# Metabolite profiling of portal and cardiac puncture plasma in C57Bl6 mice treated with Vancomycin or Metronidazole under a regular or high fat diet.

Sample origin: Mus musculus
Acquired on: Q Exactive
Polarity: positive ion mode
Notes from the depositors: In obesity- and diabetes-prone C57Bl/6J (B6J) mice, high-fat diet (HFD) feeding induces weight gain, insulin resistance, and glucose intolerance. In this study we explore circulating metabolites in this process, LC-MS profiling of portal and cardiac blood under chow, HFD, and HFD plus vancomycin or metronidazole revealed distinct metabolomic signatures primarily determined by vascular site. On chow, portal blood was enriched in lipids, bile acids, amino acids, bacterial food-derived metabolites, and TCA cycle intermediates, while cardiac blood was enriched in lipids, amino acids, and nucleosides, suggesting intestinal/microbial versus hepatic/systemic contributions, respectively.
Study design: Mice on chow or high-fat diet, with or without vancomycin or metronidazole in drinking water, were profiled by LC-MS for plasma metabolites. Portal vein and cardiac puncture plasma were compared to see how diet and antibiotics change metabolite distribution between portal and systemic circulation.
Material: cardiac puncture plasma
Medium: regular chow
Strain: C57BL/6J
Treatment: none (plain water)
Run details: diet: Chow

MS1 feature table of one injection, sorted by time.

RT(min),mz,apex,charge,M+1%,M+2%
1.91,81.069,9.9e5,-,-,-
1.91,125.059,9.7e5,-,-,-
1.91,118.064,8.8e5,-,-,-
1.91,258.168,6.7e5,-,-,-
1.91,133.064,6.4e5,-,-,-
1.91,111.020,6.1e5,-,-,-
1.91,79.054,5.2e5,-,-,-
1.91,224.036,4.5e5,-,-,-
1.91,387.235,4.2e5,-,-,-
1.91,251.162,4.1e5,-,-,-
1.91,345.188,3.9e5,-,-,-
1.91,413.214,3.8e5,-,-,-
1.91,157.121,3.5e5,-,-,-
1.91,142.057,2.2e5,-,-,-
1.91,178.085,2.2e5,-,-,-
1.91,399.198,2.2e5,-,-,-
1.92,255.111,2.3e6,-,-,-
1.92,195.101,2.0e6,1,14,-
1.92,248.148,1.6e6,-,-,-
1.92,237.147,1.0e6,-,-,-
1.92,283.188,1.0e6,1,21,-
1.92,257.137,9.4e5,-,-,-
1.92,422.381,6.4e5,-,-,-
1.92,336.323,6.1e5,-,-,-
1.92,303.178,5.0e5,-,-,-
1.92,127.075,4.6e5,-,-,-
1.92,149.095,4.2e5,-,-,-
1.92,191.106,4.1e5,-,-,-
1.92,251.126,4.1e5,-,-,-
1.92,210.111,3.7e5,-,-,-
1.92,464.215,3.6e5,-,-,-
1.92,229.106,2.8e5,-,-,-
1.92,277.162,2.9e6,1,15,-
1.92,137.059,1.6e6,1,13,-
1.92,177.090,1.4e6,-,-,-
1.92,183.101,1.1e6,-,-,-
1.92,294.189,9.9e5,-,-,-
1.92,209.116,8.5e5,-,-,-
1.92,394.350,8.4e5,1,31,-
1.92,166.085,7.5e5,-,-,-
1.92,233.173,6.6e5,-,-,-
1.92,247.189,6.2e5,-,-,-
1.92,386.140,5.1e5,-,-,-
1.92,185.116,4.8e5,-,-,-
1.92,223.168,3.7e5,-,-,-
1.92,215.163,3.6e5,-,-,-
1.92,172.132,3.2e5,-,-,-
1.92,731.521,2.9e5,-,-,-
1.92,101.059,2.6e5,-,-,-
1.92,326.303,2.3e5,-,-,-
1.92,243.121,2.2e6,1,16,-
1.92,234.132,1.5e6,-,-,-
1.92,269.173,1.5e6,1,17,-
1.92,380.334,1.2e6,1,17,-
1.92,668.453,1.2e6,1,45,-
1.92,408.365,8.5e5,1,30,-
1.92,219.122,6.2e5,-,-,-
1.92,755.553,6.2e5,1,56,-
1.92,306.189,5.3e5,-,-,-
1.92,299.145,4.8e5,-,-,-
1.92,613.260,4.6e5,-,-,-
1.92,344.150,4.1e5,-,-,-
1.92,673.280,3.9e5,-,-,-
1.92,508.205,3.6e5,-,-,-
1.92,181.121,3.4e5,-,-,-
1.92,433.186,3.3e5,-,-,-
1.92,285.130,2.7e5,-,-,-
1.92,344.130,2.5e5,-,-,-
1.92,200.091,2.4e5,-,-,-
1.92,256.189,2.4e5,-,-,-
1.92,489.206,2.4e5,-,-,-
1.92,377.323,2.2e5,-,-,-
1.92,640.307,2.1e5,-,-,-
1.92,310.093,1.8e5,-,-,-
1.93,244.189,2.9e6,1,15,-
1.93,402.085,2.8e6,1,14,-
1.93,615.428,2.6e6,1,38,10
1.93,289.162,1.9e6,1,15,-
1.93,498.286,1.9e6,1,32,-
1.93,253.118,1.8e6,1,10,-
1.93,480.275,1.6e6,1,40,-
1.93,389.151,1.4e6,1,17,21
1.93,263.147,1.4e6,-,-,-
1.93,256.225,8.6e5,-,-,-
1.93,173.116,8.4e5,-,-,-
1.93,167.069,8.3e5,-,-,-
1.93,700.566,7.6e5,1,59,-
1.93,559.170,7.5e5,1,22,-
1.93,784.659,6.2e5,1,51,-
1.93,438.376,5.6e5,-,-,-
1.93,436.230,5.5e5,-,-,-
1.93,452.392,5.1e5,-,-,-
1.93,205.106,5.0e5,-,-,-
1.93,347.158,4.7e5,-,-,-
1.93,209.152,3.6e5,-,-,-
1.93,363.308,3.6e5,-,-,-
1.93,190.143,3.4e5,-,-,-
1.93,249.132,2.9e5,-,-,-
1.93,466.407,2.9e5,-,-,-
1.93,738.528,2.8e5,-,-,-
